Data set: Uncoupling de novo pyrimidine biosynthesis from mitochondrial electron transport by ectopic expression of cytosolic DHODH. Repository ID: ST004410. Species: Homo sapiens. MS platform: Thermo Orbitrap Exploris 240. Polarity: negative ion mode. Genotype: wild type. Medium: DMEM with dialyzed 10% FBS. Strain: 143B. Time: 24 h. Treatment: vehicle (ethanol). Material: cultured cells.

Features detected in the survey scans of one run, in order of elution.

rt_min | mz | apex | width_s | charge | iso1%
1.27 | 307.155 | 2.8e5 | 7 | - | -
1.27 | 397.226 | 2.8e5 | 16 | - | -
1.27 | 251.165 | 2.4e5 | 6 | - | -
1.27 | 247.170 | 1.9e5 | 15 | - | -
1.27 | 61.005 | 1.8e5 | 11 | - | -
1.28 | 199.170 | 1.4e6 | 13 | 1 | 20
1.28 | 244.138 | 4.5e5 | 6 | - | -
1.28 | 279.160 | 4.4e5 | 9 | - | -
1.28 | 271.228 | 3.3e5 | 15 | - | -
1.28 | 185.155 | 3.3e5 | 9 | - | -
1.28 | 354.155 | 2.4e5 | 8 | - | -
1.28 | 100.986 | 1.7e5 | 14 | - | -
1.30 | 309.170 | 1.0e6 | 8 | 1 | 20
1.30 | 239.129 | 8.6e5 | 11 | - | -
1.30 | 209.085 | 8.0e5 | 8 | - | -
1.30 | 291.160 | 7.9e5 | 11 | 1 | 27
1.30 | 241.217 | 6.9e5 | 12 | - | -
1.30 | 269.139 | 6.5e5 | 6 | - | -
1.30 | 275.165 | 6.1e5 | 9 | - | -
1.30 | 297.244 | 5.1e5 | 17 | - | -
1.30 | 236.105 | 3.5e5 | 8 | - | -
1.30 | 168.989 | 3.5e5 | 9 | - | -
1.30 | 307.191 | 2.6e5 | 7 | - | -
1.30 | 323.150 | 2.6e5 | 8 | - | -
1.30 | 315.254 | 2.4e5 | 11 | - | -
1.30 | 231.175 | 2.3e5 | 13 | - | -
1.30 | 249.150 | 2.2e5 | 7 | - | -
1.32 | 395.243 | 1.2e6 | 13 | 1 | 26
1.32 | 265.181 | 8.2e5 | 14 | - | -
1.32 | 365.117 | 5.1e5 | 6 | - | -
1.32 | 213.186 | 3.2e5 | 7 | - | -
1.32 | 223.028 | 3.0e5 | 22 | - | -
1.32 | 528.273 | 2.9e5 | 8 | - | -
1.32 | 213.150 | 2.7e5 | 15 | - | -
1.32 | 311.150 | 2.5e5 | 8 | - | -
1.32 | 235.121 | 2.4e5 | 10 | - | -
1.32 | 303.233 | 2.2e5 | 15 | - | -
1.32 | 212.979 | 1.7e5 | 6 | - | -
1.32 | 415.212 | 1.6e5 | 7 | - | -
1.32 | 131.071 | 1.4e5 | 8 | - | -
1.33 | 311.186 | 4.8e5 | 13 | - | -
1.33 | 367.064 | 4.2e5 | 8 | - | -
1.33 | 253.145 | 4.1e5 | 10 | - | -
1.33 | 221.155 | 3.5e5 | 12 | - | -
1.33 | 238.072 | 3.5e5 | 13 | - | -
1.33 | 253.123 | 2.6e5 | 8 | - | -
1.33 | 241.145 | 2.5e5 | 11 | - | -
1.33 | 398.265 | 2.5e5 | 7 | - | -
1.33 | 209.155 | 2.0e5 | 14 | - | -
1.33 | 458.239 | 1.6e5 | 8 | - | -
1.35 | 193.052 | 1.6e6 | 4 | - | -
1.35 | 233.155 | 1.5e6 | 16 | 1 | 25
1.35 | 171.139 | 1.3e6 | 9 | - | -
1.35 | 265.108 | 8.1e5 | 15 | - | -
1.35 | 158.127 | 5.0e5 | 7 | - | -
1.35 | 297.171 | 2.9e5 | 10 | - | -
1.35 | 522.283 | 2.3e5 | 14 | - | -
1.36 | 239.060 | 5.9e5 | 14 | - | -
1.36 | 223.134 | 4.0e5 | 17 | - | -
1.36 | 299.259 | 1.4e5 | 13 | - | -
1.38 | 211.134 | 4.9e5 | 14 | - | -
1.38 | 338.161 | 3.3e5 | 14 | - | -
1.38 | 582.341 | 3.2e5 | 21 | - | -
1.38 | 257.240 | 2.6e5 | 39 | - | -
1.38 | 215.129 | 2.5e5 | 19 | - | -
1.38 | 409.223 | 2.4e5 | 7 | - | -
1.38 | 193.047 | 2.3e5 | 6 | - | -
1.38 | 169.098 | 2.1e5 | 8 | - | -
1.38 | 171.060 | 2.1e5 | 7 | - | -
1.38 | 312.254 | 2.0e5 | 16 | - | -
1.39 | 417.073 | 7.5e5 | 13 | 1 | 33
1.39 | 498.289 | 3.8e5 | 11 | 1 | 38
1.39 | 729.342 | 2.0e5 | 8 | - | -
1.39 | 162.982 | 1.7e5 | 6 | - | -
1.39 | 224.056 | 1.7e5 | 10 | - | -
1.39 | 83.273 | 1.6e5 | 4 | - | -
1.41 | 205.160 | 8.2e5 | 18 | - | -
1.41 | 74.007 | 7.2e5 | 8 | - | -
1.41 | 689.172 | 6.6e5 | 7 | - | -
1.41 | 251.129 | 4.6e5 | 12 | - | -
1.41 | 385.165 | 3.5e5 | 18 | - | -
1.42 | 165.041 | 1.7e6 | 9 | - | -
1.42 | 143.108 | 6.7e5 | 8 | - | -
1.42 | 163.062 | 5.5e5 | 16 | - | -
1.42 | 219.103 | 4.9e5 | 13 | - | -
1.42 | 500.278 | 4.8e5 | 17 | - | -
1.42 | 448.306 | 4.3e5 | 10 | - | -
1.42 | 212.075 | 3.7e5 | 9 | - | -
1.42 | 431.068 | 3.6e5 | 8 | - | -
1.42 | 544.179 | 3.5e5 | 10 | - | -
1.42 | 221.118 | 2.5e5 | 7 | - | -
1.42 | 556.326 | 2.2e5 | 17 | - | -
1.44 | 242.176 | 1.2e6 | 7 | - | -
1.44 | 339.181 | 1.2e6 | 10 | - | -
1.44 | 396.087 | 5.2e5 | 8 | - | -
1.44 | 355.073 | 5.1e5 | 11 | - | -
1.44 | 673.280 | 4.2e5 | 7 | - | -
1.44 | 185.118 | 3.2e5 | 11 | - | -
1.44 | 166.040 | 2.2e5 | 6 | - | -
1.44 | 167.038 | 2.0e5 | 12 | - | -
1.44 | 201.113 | 1.7e5 | 8 | - | -
1.44 | 267.196 | 1.4e5 | 4 | - | -
1.45 | 237.113 | 7.2e5 | 9 | - | -
1.45 | 225.080 | 2.9e5 | 8 | - | -
1.45 | 153.092 | 2.6e5 | 12 | - | -
1.47 | 201.023 | 2.3e5 | 5 | - | -
1.47 | 255.237 | 2.3e5 | 11 | - | -
1.49 | 209.012 | 2.8e5 | 5 | - | -
1.50 | 228.160 | 1.0e6 | 4 | - | -
1.52 | 187.007 | 6.0e5 | 8 | - | -
1.52 | 383.207 | 4.9e5 | 6 | - | -
1.53 | 229.156 | 4.3e5 | 4 | - | -
1.53 | 105.038 | 3.2e5 | 6 | - | -
1.53 | 166.994 | 1.6e5 | 7 | - | -
1.53 | 312.190 | 1.4e5 | 4 | - | -
1.55 | 89.043 | 4.9e5 | 10 | - | -
1.55 | 183.103 | 4.6e5 | 6 | - | -
1.55 | 187.098 | 3.2e5 | 5 | - | -
1.55 | 169.087 | 2.3e5 | 7 | - | -
1.55 | 241.108 | 2.2e5 | 5 | - | -
1.55 | 154.087 | 1.5e5 | 6 | - | -
1.56 | 513.155 | 2.1e6 | 3 | - | -
1.56 | 309.171 | 1.4e6 | 5 | - | -
1.56 | 325.166 | 1.2e6 | 4 | - | -
1.56 | 241.119 | 6.9e5 | 3 | - | -
1.56 | 115.076 | 5.4e5 | 4 | - | -
1.56 | 157.087 | 4.1e5 | 4 | - | -
1.56 | 131.071 | 2.8e5 | 15 | - | -
1.56 | 171.066 | 2.6e5 | 13 | - | -
1.56 | 143.071 | 2.5e5 | 11 | - | -
1.58 | 115.040 | 9.2e5 | 9 | - | -
1.59 | 174.957 | 4.5e5 | 12 | - | -
1.59 | 85.030 | 3.1e5 | 90 | - | -
1.61 | 228.127 | 3.6e5 | 7 | - | -
1.61 | 87.045 | 3.5e5 | 26 | - | -
1.61 | 229.135 | 2.2e5 | 7 | - | -
1.61 | 178.903 | 1.9e5 | 11 | - | -
1.63 | 170.997 | 2.3e5 | 9 | - | -
1.64 | 166.054 | 2.0e6 | 15 | - | -
1.64 | 102.056 | 1.9e5 | 29 | - | -
1.67 | 352.040 | 2.5e5 | 18 | - | -
1.69 | 376.034 | 1.9e5 | 9 | - | -
1.69 | 134.047 | 1.5e5 | 13 | - | -
1.70 | 257.240 | 1.6e5 | 4 | - | -
1.72 | 437.213 | 9.9e5 | 8 | 1 | 25
1.72 | 60.986 | 5.5e5 | 16 | - | -
1.72 | 259.120 | 4.1e5 | 10 | - | -
1.72 | 415.023 | 1.9e5 | 15 | - | -
1.72 | 303.110 | 1.3e5 | 6 | - | -
1.73 | 93.035 | 7.2e5 | 7 | - | -
1.73 | 281.099 | 5.2e5 | 11 | - | -
1.73 | 176.021 | 1.9e5 | 9 | - | -
1.75 | 91.022 | 1.2e6 | 24 | - | -
1.75 | 240.085 | 5.9e5 | 9 | - | -
1.75 | 303.081 | 1.3e5 | 7 | - | -
1.76 | 88.040 | 2.3e5 | 7 | - | -
1.76 | 371.059 | 1.1e5 | 4 | - | -
1.78 | 219.107 | 8.6e5 | 10 | - | -
1.78 | 60.009 | 2.7e5 | 35 | - | -
1.78 | 131.071 | 1.9e5 | 8 | - | -
1.80 | 169.098 | 3.5e5 | 14 | - | -
1.80 | 159.066 | 2.0e5 | 15 | - | -
1.80 | 60.968 | 1.7e5 | 7 | - | -
1.81 | 60.986 | 6.9e5 | 4 | - | -
1.83 | 84.009 | 2.0e5 | 25 | - | -
1.84 | 312.011 | 2.2e5 | 33 | - | -
1.84 | 167.058 | 1.6e5 | 4 | - | -
1.84 | 71.014 | 1.5e5 | 11 | - | -
1.86 | 101.024 | 2.6e5 | 33 | - | -
1.86 | 171.066 | 1.9e5 | 7 | - | -
1.86 | 185.118 | 1.5e5 | 15 | - | -
1.86 | 114.020 | 1.4e5 | 12 | - | -
1.87 | 122.968 | 2.1e5 | 25 | - | -
1.89 | 290.029 | 3.5e5 | 8 | - | -
1.89 | 162.960 | 2.1e5 | 26 | - | -
1.91 | 60.986 | 5.4e5 | 14 | - | -
1.91 | 206.047 | 3.7e5 | 22 | - | -
1.92 | 60.999 | 6.0e5 | 11 | - | -
1.92 | 199.000 | 1.4e5 | 7 | - | -
1.92 | 82.030 | 1.2e5 | 7 | - | -
1.92 | 102.064 | 8.7e4 | 9 | - | -
1.94 | 100.986 | 3.2e5 | 12 | - | -
1.97 | 226.863 | 4.4e5 | 8 | - | -
1.98 | 228.932 | 2.9e5 | 17 | - | -
2.02 | 168.050 | 1.7e5 | 18 | - | -
2.03 | 115.004 | 2.4e5 | 62 | - | -
2.05 | 121.030 | 1.6e5 | 8 | - | -
2.05 | 143.108 | 1.5e5 | 10 | - | -
2.08 | 146.966 | 1.5e5 | 17 | - | -
2.09 | 170.997 | 1.7e5 | 11 | - | -
2.11 | 167.058 | 1.8e5 | 9 | - | -
2.11 | 257.240 | 1.7e5 | 10 | - | -
2.12 | 226.863 | 4.3e5 | 14 | - | -
2.12 | 100.946 | 3.2e5 | 6 | - | -
2.12 | 71.014 | 2.1e5 | 9 | - | -
2.14 | 103.999 | 1.7e5 | 17 | - | -
2.16 | 76.970 | 1.4e5 | 5 | - | -
2.16 | 102.064 | 1.3e5 | 9 | - | -
2.16 | 185.112 | 1.2e5 | 9 | - | -
2.17 | 98.949 | 9.8e5 | 7 | - | -
2.17 | 89.043 | 2.3e5 | 44 | - | -
2.17 | 116.929 | 1.1e5 | 13 | - | -
2.19 | 235.121 | 3.6e5 | 22 | - | -
2.19 | 184.961 | 2.9e5 | 9 | - | -
2.19 | 269.248 | 1.3e5 | 12 | - | -
2.19 | 108.996 | 1.3e5 | 12 | - | -
2.20 | 188.939 | 1.9e5 | 26 | - | -
2.20 | 199.000 | 1.2e5 | 11 | - | -
2.28 | 255.237 | 1.9e5 | 10 | - | -
2.31 | 162.903 | 2.5e5 | 7 | - | -
2.31 | 221.155 | 1.7e5 | 11 | - | -
2.31 | 131.071 | 1.6e5 | 6 | - | -
2.35 | 60.986 | 5.9e5 | 7 | - | -
2.36 | 115.040 | 1.3e6 | 9 | - | -
2.36 | 375.030 | 8.3e5 | 6 | - | -
2.36 | 281.249 | 2.8e5 | 25 | - | -
2.36 | 138.020 | 2.4e5 | 17 | - | -
2.36 | 157.087 | 1.8e5 | 8 | - | -
2.36 | 61.004 | 1.5e5 | 32 | - | -
2.38 | 176.021 | 1.5e6 | 4 | - | -
2.38 | 729.087 | 1.3e6 | 4 | - | -
2.38 | 352.040 | 1.2e6 | 4 | - | -
2.38 | 176.522 | 6.9e5 | 6 | - | -
2.38 | 564.137 | 5.4e5 | 4 | - | -
2.38 | 121.029 | 3.7e5 | 3 | - | -
2.39 | 186.114 | 1.5e6 | 3 | - | -
2.39 | 176.039 | 1.3e6 | 3 | - | -
2.39 | 129.056 | 8.5e5 | 5 | - | -
2.39 | 352.130 | 8.1e5 | 4 | - | -
2.39 | 231.135 | 7.7e5 | 3 | - | -
2.39 | 143.071 | 2.0e5 | 5 | - | -
2.39 | 257.240 | 1.6e5 | 12 | - | -
2.39 | 185.082 | 1.5e5 | 13 | - | -
2.41 | 376.133 | 1.6e6 | 5 | - | -
2.41 | 87.045 | 5.4e5 | 4 | - | -
2.41 | 226.862 | 5.2e5 | 43 | - | -
2.41 | 121.041 | 5.1e5 | 6 | - | -
2.42 | 217.119 | 3.7e5 | 10 | - | -
2.42 | 85.030 | 3.2e5 | 13 | - | -
2.42 | 185.118 | 1.6e5 | 22 | - | -
2.44 | 476.093 | 4.2e5 | 6 | - | -
2.46 | 205.160 | 1.4e5 | 13 | - | -
2.47 | 206.047 | 3.2e5 | 18 | - | -
2.47 | 169.098 | 2.0e5 | 9 | - | -
2.47 | 253.217 | 1.8e5 | 43 | - | -
2.49 | 426.285 | 3.5e5 | 22 | - | -
2.49 | 258.146 | 1.6e5 | 15 | - | -
2.50 | 166.051 | 4.4e5 | 8 | - | -
2.50 | 137.036 | 4.1e5 | 6 | - | -
2.50 | 221.093 | 2.0e5 | 5 | - | -
2.52 | 122.025 | 8.1e5 | 8 | - | -
2.52 | 167.058 | 2.2e5 | 11 | - | -
2.53 | 191.083 | 2.0e5 | 10 | - | -
2.53 | 257.240 | 1.2e5 | 10 | - | -
2.55 | 325.184 | 2.4e5 | 35 | - | -
2.55 | 122.968 | 2.1e5 | 8 | - | -
2.55 | 162.960 | 1.4e5 | 7 | - | -
2.56 | 192.034 | 2.5e5 | 6 | - | -
2.56 | 228.932 | 1.7e5 | 7 | - | -
2.56 | 188.939 | 1.2e5 | 7 | - | -
2.58 | 201.088 | 1.4e5 | 6 | - | -
2.61 | 117.019 | 2.5e5 | 38 | - | -
2.61 | 172.098 | 2.0e5 | 10 | - | -
2.61 | 115.004 | 1.6e5 | 7 | - | -
2.63 | 60.968 | 1.2e5 | 7 | - | -
2.66 | 339.199 | 1.2e5 | 8 | - | -
2.69 | 84.009 | 3.1e5 | 52 | - | -
2.69 | 479.196 | 1.7e5 | 5 | - | -
2.70 | 281.248 | 2.1e5 | 14 | - | -
2.72 | 128.997 | 1.5e5 | 24 | - | -
2.72 | 167.058 | 1.4e5 | 6 | - | -
2.74 | 227.202 | 3.4e5 | 5 | - | -
2.74 | 244.130 | 1.8e5 | 13 | - | -
2.74 | 241.217 | 1.8e5 | 6 | - | -
2.74 | 98.967 | 1.5e5 | 9 | - | -
2.75 | 60.986 | 6.1e5 | 7 | - | -
2.75 | 262.067 | 4.1e5 | 17 | - | -
2.75 | 60.009 | 2.4e5 | 39 | - | -
2.77 | 240.085 | 1.1e6 | 21 | - | -
2.77 | 281.099 | 7.9e5 | 27 | - | -
2.77 | 459.195 | 7.8e5 | 14 | - | -
2.77 | 226.864 | 4.1e5 | 9 | - | -
2.77 | 303.081 | 3.9e5 | 17 | - | -
2.77 | 481.177 | 2.1e5 | 18 | - | -
2.77 | 316.080 | 1.8e5 | 18 | - | -
2.77 | 115.076 | 1.5e5 | 30 | - | -
2.77 | 166.994 | 1.3e5 | 7 | - | -
2.78 | 456.235 | 2.5e5 | 24 | - | -
2.78 | 143.108 | 1.3e5 | 11 | - | -
2.81 | 429.191 | 4.5e5 | 7 | - | -
2.81 | 522.220 | 3.0e5 | 19 | - | -
2.81 | 311.169 | 2.4e5 | 34 | - | -
2.81 | 165.041 | 2.2e5 | 14 | - | -
2.81 | 205.160 | 1.5e5 | 16 | - | -
2.81 | 460.199 | 1.3e5 | 6 | - | -
2.83 | 514.196 | 1.3e5 | 8 | - | -
2.83 | 185.118 | 1.2e5 | 14 | - | -
2.85 | 88.040 | 5.3e5 | 18 | - | -
2.85 | 299.027 | 1.8e5 | 9 | - | -
2.88 | 61.000 | 4.9e5 | 5 | - | -
2.88 | 220.107 | 3.3e5 | 16 | - | -
2.88 | 157.087 | 1.2e5 | 8 | - | -
2.89 | 259.120 | 1.3e6 | 24 | 1 | 20
2.89 | 60.986 | 5.1e5 | 4 | - | -
2.89 | 303.110 | 3.0e5 | 23 | - | -
2.89 | 238.128 | 2.2e5 | 8 | - | -
2.89 | 544.202 | 2.0e5 | 14 | - | -
2.89 | 325.092 | 1.9e5 | 24 | - | -
2.89 | 439.219 | 1.8e5 | 11 | - | -
2.89 | 219.110 | 1.6e5 | 18 | - | -
2.92 | 102.056 | 1.1e5 | 4 | - | -
2.94 | 178.903 | 1.7e5 | 33 | - | -
2.95 | 134.047 | 8.0e5 | 18 | - | -
2.95 | 60.986 | 6.1e5 | 6 | - | -
2.95 | 61.000 | 5.3e5 | 7 | - | -
2.97 | 60.999 | 4.7e5 | 9 | - | -
2.97 | 130.051 | 2.7e5 | 19 | - | -
2.97 | 61.004 | 2.0e5 | 13 | - | -
2.97 | 297.244 | 1.7e5 | 31 | - | -
2.98 | 485.200 | 4.0e5 | 11 | - | -
2.98 | 115.004 | 1.9e5 | 21 | - | -
2.98 | 128.997 | 1.4e5 | 17 | - | -
3.00 | 318.029 | 4.2e5 | 5 | - | -
3.02 | 237.134 | 1.4e5 | 9 | - | -
3.03 | 235.121 | 1.5e5 | 24 | - | -
3.06 | 157.087 | 1.3e5 | 18 | - | -
3.08 | 228.127 | 1.2e6 | 27 | - | -
3.08 | 288.071 | 1.7e5 | 17 | - | -
3.08 | 584.171 | 1.6e5 | 18 | - | -
3.08 | 165.041 | 1.4e5 | 12 | - | -
3.08 | 91.029 | 1.0e5 | 6 | - | -
3.09 | 128.035 | 1.0e6 | 7 | - | -
3.09 | 60.987 | 6.2e5 | 10 | - | -
3.09 | 182.964 | 5.6e5 | 7 | - | -
3.09 | 373.083 | 3.8e5 | 22 | - | -
3.09 | 190.072 | 2.7e5 | 23 | - | -
3.11 | 185.118 | 1.8e5 | 12 | - | -
3.11 | 166.994 | 1.5e5 | 20 | - | -
3.12 | 255.237 | 2.0e5 | 43 | - | -
3.12 | 229.130 | 1.9e5 | 20 | - | -
3.12 | 395.131 | 1.6e5 | 19 | - | -
3.16 | 128.035 | 2.0e6 | 4 | - | -
3.16 | 82.954 | 1.7e5 | 9 | - | -
3.17 | 187.042 | 5.8e5 | 7 | - | -
3.17 | 229.135 | 5.2e5 | 21 | - | -
3.19 | 562.189 | 2.9e5 | 13 | - | -
3.20 | 160.062 | 2.6e5 | 12 | - | -
3.20 | 203.104 | 1.5e5 | 18 | - | -
3.20 | 178.903 | 9.3e4 | 5 | - | -
3.22 | 60.999 | 6.2e5 | 5 | - | -
3.23 | 351.101 | 2.4e5 | 21 | - | -
3.27 | 206.047 | 2.1e5 | 27 | - | -
3.28 | 181.051 | 1.3e6 | 21 | 1 | 13
3.28 | 226.864 | 3.8e5 | 8 | - | -
3.28 | 241.217 | 1.3e5 | 5 | - | -
3.30 | 190.010 | 3.0e5 | 47 | - | -
3.31 | 502.126 | 2.0e5 | 7 | - | -
3.31 | 199.072 | 1.2e5 | 7 | - | -
3.34 | 60.980 | 1.7e5 | 22 | - | -
3.36 | 89.022 | 3.2e5 | 12 | - | -
3.36 | 205.160 | 2.2e5 | 10 | - | -
3.36 | 100.986 | 1.6e5 | 26 | - | -
3.38 | 187.042 | 1.1e6 | 5 | - | -
3.38 | 227.961 | 3.3e5 | 3 | - | -
3.39 | 184.961 | 2.1e5 | 11 | - | -
3.39 | 64.001 | 1.6e5 | 10 | - | -
3.41 | 91.029 | 3.6e5 | 33 | - | -
3.42 | 490.147 | 2.1e5 | 9 | - | -
3.42 | 302.000 | 1.5e5 | 7 | - | -
3.44 | 257.240 | 2.0e5 | 6 | - | -
3.44 | 247.994 | 1.5e5 | 19 | - | -
3.44 | 166.994 | 1.4e5 | 6 | - | -
3.44 | 60.974 | 1.3e5 | 14 | - | -
3.45 | 373.083 | 1.5e5 | 6 | - | -
3.45 | 168.050 | 1.5e5 | 15 | - | -
3.47 | 226.865 | 3.3e5 | 7 | - | -
3.47 | 199.038 | 2.5e5 | 11 | - | -
3.48 | 60.987 | 6.6e5 | 10 | - | -
3.48 | 116.929 | 1.4e5 | 10 | - | -
3.50 | 165.075 | 2.1e6 | 14 | - | -
3.50 | 187.042 | 7.9e5 | 4 | - | -
3.50 | 227.961 | 4.2e5 | 12 | - | -
3.50 | 253.217 | 2.3e5 | 20 | - | -
3.50 | 115.076 | 2.1e5 | 17 | - | -
3.50 | 222.044 | 1.7e5 | 8 | - | -
3.51 | 90.028 | 1.7e6 | 30 | - | -
3.51 | 235.072 | 5.0e5 | 8 | - | -
3.51 | 337.044 | 4.8e5 | 21 | - | -
3.51 | 325.184 | 2.8e5 | 10 | - | -
3.51 | 337.078 | 2.4e5 | 14 | - | -
3.51 | 89.043 | 2.2e5 | 5 | - | -
3.51 | 218.046 | 1.7e5 | 6 | - | -
3.53 | 372.104 | 7.4e5 | 8 | - | -
3.53 | 315.096 | 5.6e5 | 7 | - | -
3.53 | 171.103 | 2.3e5 | 47 | - | -
3.53 | 238.128 | 2.2e5 | 41 | - | -
3.53 | 170.997 | 2.0e5 | 16 | - | -
3.53 | 224.166 | 1.5e5 | 11 | - | -
3.54 | 147.045 | 1.1e6 | 15 | 1 | 13
3.54 | 204.064 | 3.6e5 | 10 | - | -
